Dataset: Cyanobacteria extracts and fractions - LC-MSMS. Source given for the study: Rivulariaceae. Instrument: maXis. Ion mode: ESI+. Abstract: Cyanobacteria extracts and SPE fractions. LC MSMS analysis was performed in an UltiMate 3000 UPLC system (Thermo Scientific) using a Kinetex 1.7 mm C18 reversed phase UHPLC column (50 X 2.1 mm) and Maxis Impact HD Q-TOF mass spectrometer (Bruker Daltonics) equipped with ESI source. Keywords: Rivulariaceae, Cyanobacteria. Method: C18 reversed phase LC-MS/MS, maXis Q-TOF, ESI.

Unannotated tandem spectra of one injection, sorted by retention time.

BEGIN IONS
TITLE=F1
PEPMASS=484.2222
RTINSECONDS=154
142.0643 5
150.0689 93
151.0720 9
230.1382 6
258.0859 7
274.1306 64
275.1339 12
280.1010 10
289.1055 9
301.1253 9
314.1340 5
323.1384 17
337.1378 8
338.0951 5
346.1441 10
363.1543 6
403.6694 6
420.1504 6
421.1363 9
425.6799 12
426.1809 6
434.6844 6
462.2083 11
475.2158 17
475.7182 10
477.1726 14
478.1757 5
484.2228 100
END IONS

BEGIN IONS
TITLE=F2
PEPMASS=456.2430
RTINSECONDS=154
74.0288 8
114.0657 26
136.0883 78
137.0917 15
142.0621 31
150.0690 100
151.0722 9
153.1206 9
167.0614 16
179.0637 9
181.1145 20
209.1111 16
224.0900 13
243.1187 13
250.1041 10
264.1579 18
268.1163 53
295.1528 17
321.1405 8
326.1600 9
339.7024 19
344.6999 7
353.7031 13
354.2025 8
385.2031 7
386.2044 8
391.1894 23
409.2022 18
END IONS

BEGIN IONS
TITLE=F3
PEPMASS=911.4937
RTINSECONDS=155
150.0701 18
153.1170 5
181.1141 22
209.1107 42
210.1146 6
243.1178 7
264.1541 5
268.1159 15
274.1307 4
292.1539 12
295.1551 11
386.1987 100
387.2041 20
391.1927 8
409.1990 11
469.2409 8
703.3715 7
911.4949 13
END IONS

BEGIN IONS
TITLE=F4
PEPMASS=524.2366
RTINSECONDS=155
150.0688 52
151.0709 5
290.1168 3
308.1173 28
309.1204 6
341.1387 4
363.1523 6
377.1510 3
386.1600 4
395.1696 3
443.6805 9
444.1841 5
444.6855 3
456.6891 4
465.6938 7
466.1973 5
474.7001 3
479.1899 7
493.2152 5
493.7182 3
502.2215 13
502.7238 9
515.2309 12
515.7323 9
516.2330 3
517.2057 10
518.2092 3
524.2358 100
END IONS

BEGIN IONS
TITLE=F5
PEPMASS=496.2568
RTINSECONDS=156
113.0435 6
120.0554 7
130.0620 83
150.0686 100
151.0726 12
158.0593 60
167.0602 7
170.0760 41
171.0789 6
185.0722 17
215.1004 29
220.1145 9
226.1406 15
243.0985 10
254.1364 10
295.1533 18
298.1645 18
311.1654 8
324.1457 27
328.1938 14
342.1564 16
366.2063 16
379.7182 7
384.7104 18
385.2122 13
393.7148 6
410.2326 9
468.2556 15
END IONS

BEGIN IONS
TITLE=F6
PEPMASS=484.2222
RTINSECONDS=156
150.0687 100
151.0702 10
219.0688 6
223.1252 6
230.1383 7
258.0879 9
274.1303 51
275.1356 10
323.1439 9
324.1509 6
337.1118 5
337.1355 6
403.1237 5
403.6795 6
404.1288 6
420.1504 7
421.1360 8
425.6790 15
426.1811 9
434.6791 7
453.2023 10
462.2188 6
462.7056 6
472.1439 6
475.2139 15
475.7160 11
477.1699 7
484.2199 91
END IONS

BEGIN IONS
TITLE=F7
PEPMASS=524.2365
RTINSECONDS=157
150.0688 57
151.0727 5
281.1097 3
290.1163 4
303.1235 5
308.1182 29
309.1213 8
341.1404 5
363.1550 6
386.1606 4
395.1682 3
422.1649 4
443.6802 11
444.1832 7
465.6955 7
466.1953 5
474.7023 3
479.1897 8
493.2154 7
493.7182 3
502.2229 10
502.7253 9
503.2242 3
515.2297 13
515.7299 8
517.2048 14
518.2077 4
524.2358 100
END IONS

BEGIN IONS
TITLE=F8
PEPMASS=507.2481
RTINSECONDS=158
120.0554 10
130.0619 72
150.0682 100
151.0717 10
158.0594 71
158.0968 23
167.0580 11
170.0763 42
174.1062 8
185.0695 10
186.0925 17
187.1013 11
215.0997 21
220.1162 9
226.1393 18
243.0998 10
254.1371 11
268.1149 13
295.1544 28
298.1629 17
324.1438 18
342.1572 12
366.2033 10
384.7106 26
385.2085 9
410.2406 8
420.1854 9
468.2581 9
END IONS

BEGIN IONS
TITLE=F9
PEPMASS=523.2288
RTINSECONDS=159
150.0691 63
151.0718 6
302.1129 3
308.1169 35
309.1201 7
340.1311 3
362.1454 6
376.1443 5
380.1474 3
385.1500 5
392.1193 3
393.1099 3
442.6746 5
443.1766 4
449.1399 5
456.1825 6
464.6885 13
465.1873 8
465.6927 4
474.1903 3
487.1598 9
501.2142 7
501.7157 4
505.1661 4
514.2228 13
514.7269 9
515.2275 6
523.2286 100
END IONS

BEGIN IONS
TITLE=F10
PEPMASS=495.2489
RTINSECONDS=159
120.0539 11
130.0617 9
140.0833 7
150.0688 100
151.0736 11
158.0958 62
159.0974 8
167.0617 10
168.0834 7
170.0755 50
171.0785 7
186.0933 48
187.1018 16
215.1016 19
220.1143 9
224.0874 14
243.0994 17
250.1048 11
268.1158 49
269.1218 10
295.1527 21
298.1422 14
326.1435 9
378.7103 7
383.7029 9
392.7098 14
435.2136 10
453.2274 10
END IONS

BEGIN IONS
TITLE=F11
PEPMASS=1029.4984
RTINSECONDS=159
514.7190 1
523.2297 16
523.7297 9
524.2333 4
524.7361 2
525.2333 1
985.4705 1
986.4777 1
987.4802 1
1011.4888 1
1026.9889 1
1029.4977 100
END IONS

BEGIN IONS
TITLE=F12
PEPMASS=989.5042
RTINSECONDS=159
150.0686 9
215.1005 7
243.0972 20
268.1142 7
295.1533 7
420.1844 44
421.1875 13
453.2286 7
503.2224 5
985.4709 71
986.4739 100
987.4780 40
989.5044 7
END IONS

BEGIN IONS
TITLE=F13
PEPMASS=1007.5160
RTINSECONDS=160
120.0551 5
150.0690 24
186.0931 6
187.1033 6
215.1013 19
243.0978 45
244.1008 7
268.1158 12
287.1476 6
295.1533 9
326.1414 6
420.1856 100
421.1889 29
422.1922 5
435.2189 6
453.2293 14
501.2145 8
501.7173 5
503.2251 9
523.2282 18
523.7303 12
524.2332 4
747.3954 5
804.3983 10
805.3970 5
989.5046 25
990.5085 17
991.5121 7
END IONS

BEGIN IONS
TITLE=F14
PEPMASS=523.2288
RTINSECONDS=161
150.0686 79
151.0723 10
289.1072 4
308.1172 36
309.1203 10
340.1283 4
354.1307 4
362.1458 9
363.1500 4
376.1401 6
385.1514 8
392.1203 4
393.1008 4
442.6747 4
449.1407 4
464.6876 12
465.1864 11
465.6933 4
487.1586 8
487.1941 4
501.2120 7
501.7189 5
502.2194 4
505.1729 4
514.2226 17
514.7223 11
515.2263 4
523.2280 100
END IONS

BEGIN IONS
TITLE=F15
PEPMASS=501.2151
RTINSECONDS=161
150.0690 83
151.0718 9
264.1236 3
267.0934 5
280.0998 5
289.1060 4
308.1168 45
309.1183 12
318.1187 7
331.1245 4
338.0948 3
340.1333 13
354.1304 7
363.1344 6
420.1472 4
420.6602 7
421.1338 7
442.6729 14
443.1750 7
451.6785 6
452.1809 4
470.1933 5
477.1726 8
479.2016 10
479.7022 6
492.2095 18
492.7119 12
501.2146 100
END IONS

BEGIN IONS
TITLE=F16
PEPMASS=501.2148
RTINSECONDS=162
150.0690 90
151.0725 10
258.0861 6
264.1241 5
267.0956 6
280.0994 8
289.1052 5
308.1170 51
309.1196 14
318.1180 7
340.1328 14
354.1315 6
363.1363 7
403.1245 5
420.1498 5
420.6601 8
421.1546 8
434.1709 5
442.6742 16
443.1763 10
451.6786 7
470.1943 6
477.1730 11
479.1988 12
479.7018 8
492.2091 19
492.7108 12
501.2148 100
END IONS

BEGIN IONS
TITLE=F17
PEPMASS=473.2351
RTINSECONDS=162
74.0289 6
114.0648 19
120.0549 8
142.0632 32
150.0689 100
151.0719 8
158.0732 6
167.0610 13
170.0760 61
171.0789 10
179.0613 5
187.1027 8
215.1010 17
220.1176 5
224.0870 14
243.1002 13
250.1031 10
268.1150 42
269.1190 5
295.1533 13
298.1440 13
356.6956 8
361.6888 7
362.1921 5
370.6933 9
371.1940 5
391.1908 13
409.2018 10
END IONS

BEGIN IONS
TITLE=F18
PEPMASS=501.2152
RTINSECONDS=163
142.0627 7
150.0688 99
151.0723 16
264.1235 7
267.0936 6
280.1006 9
289.1071 6
308.1171 60
309.1176 18
318.1176 8
332.1180 6
340.1328 16
354.1309 13
356.1052 6
363.1333 7
420.1505 5
420.6568 6
421.1365 10
433.6712 6
442.6740 12
443.1751 9
451.6773 6
452.1797 5
477.1745 12
479.1997 11
492.2083 24
492.7097 14
501.2148 100
END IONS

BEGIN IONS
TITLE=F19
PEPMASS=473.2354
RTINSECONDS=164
72.0493 8
114.0637 36
120.0546 21
142.0634 22
150.0689 100
151.0721 13
158.0743 13
167.0592 20
170.0752 83
171.0766 11
187.1012 11
215.1017 40
220.1162 11
224.0875 11
225.1069 8
243.1145 15
250.1055 10
268.1141 54
269.1188 10
295.1523 23
298.1441 23
321.1402 9
326.1351 8
356.6964 8
361.6865 8
370.6953 16
391.1911 26
409.2009 15
END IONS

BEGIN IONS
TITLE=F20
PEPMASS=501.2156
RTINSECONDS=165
150.0690 94
151.0715 6
258.0834 6
267.0968 7
271.0929 6
289.1042 5
308.1159 40
309.1178 19
331.1310 7
332.1161 6
340.1336 11
354.1338 8
357.1239 5
363.1357 8
380.1477 8
420.6625 10
421.1360 16
442.6710 18
443.1845 6
470.1962 10
477.1762 6
479.1973 14
479.7061 11
480.2023 7
492.2060 15
492.7108 9
493.2206 6
501.2145 100
END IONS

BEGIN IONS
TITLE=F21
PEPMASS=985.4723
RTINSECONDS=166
339.1818 2
421.2018 2
501.7224 3
641.6906 1
644.0077 3
827.6101 1
941.4579 2
967.4542 3
985.4709 100
END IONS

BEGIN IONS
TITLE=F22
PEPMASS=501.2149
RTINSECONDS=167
120.0581 8
150.0694 85
158.0942 8
267.0882 6
280.0951 8
308.1167 52
309.1266 6
318.1190 13
331.1294 13
337.1089 9
339.1194 6
340.1300 15
363.1378 16
372.1458 7
375.1264 7
421.1566 7
433.6685 10
442.6726 16
451.6781 7
452.1790 9
470.2054 9
477.1680 17
479.1999 12
479.6996 11
492.2141 11
492.7126 14
493.2055 9
501.2167 100
END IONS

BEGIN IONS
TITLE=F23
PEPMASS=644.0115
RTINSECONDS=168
90.9503 6
327.2262 7
380.9430 6
455.9801 6
464.9586 6
602.0222 32
622.0251 6
644.0114 100
END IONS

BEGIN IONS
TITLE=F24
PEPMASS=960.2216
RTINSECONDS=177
243.0996 6
339.1827 56
340.1931 8
341.2005 22
342.2000 5
343.1987 4
357.1950 8
358.2021 5
409.2153 4
420.1927 12
644.0113 100
645.0170 17
945.4596 6
END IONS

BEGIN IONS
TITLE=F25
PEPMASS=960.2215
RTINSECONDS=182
181.1164 7
209.1089 8
308.1483 10
326.1639 6
339.1831 51
340.1903 17
341.2016 28
342.2024 5
357.1946 13
386.2056 11
387.2086 8
420.1920 6
439.2582 9
503.2779 5
567.7928 5
644.0109 100
644.8366 6
645.0142 12
699.4023 7
700.4146 6
800.4601 8
941.5425 9
942.5851 10
945.4955 6
946.5086 5
END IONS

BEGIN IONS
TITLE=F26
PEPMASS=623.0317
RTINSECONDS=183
289.9307 6
290.9161 4
291.9264 4
331.9434 11
351.9517 7
353.9458 4
373.9575 4
393.9639 20
395.9584 4
413.9714 11
415.9657 12
455.9820 15
457.9796 6
475.9902 18
477.9853 31
540.0042 82
541.0057 13
558.0148 28
623.0319 100
END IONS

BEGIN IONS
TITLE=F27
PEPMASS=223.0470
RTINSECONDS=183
130.9789 6
132.9927 6
158.9490 5
170.0092 5
176.9626 9
190.9828 74
191.9854 18
192.9780 9
194.9753 6
207.0140 81
208.0136 12
208.9936 100
209.9998 18
210.9944 21
END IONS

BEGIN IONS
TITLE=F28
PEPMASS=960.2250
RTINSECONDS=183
158.9395 6
226.9361 6
266.1001 6
277.1758 6
337.1707 6
339.1837 80
340.1937 21
341.2007 22
342.2026 13
343.2087 6
357.1949 8
386.1967 10
387.2199 6
420.1830 11
439.2433 7
618.7572 5
622.0275 12
644.0107 100
645.0090 14
END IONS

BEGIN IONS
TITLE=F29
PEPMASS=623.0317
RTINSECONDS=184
269.9239 4
289.9311 6
290.9158 4
329.9462 4
331.9441 12
351.9526 7
353.9451 4
393.9636 19
413.9702 12
415.9642 10
455.9828 17
457.9782 7
475.9893 20
477.9859 32
540.0035 85
541.0074 10
558.0138 26
623.0315 100
END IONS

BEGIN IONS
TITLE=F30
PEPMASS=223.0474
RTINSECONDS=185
84.9292 12
101.9244 8
151.0028 11
176.9574 9
178.9580 8
189.0031 12
190.9827 65
192.9747 9
207.0141 68
208.0142 18
208.9932 100
209.9947 12
END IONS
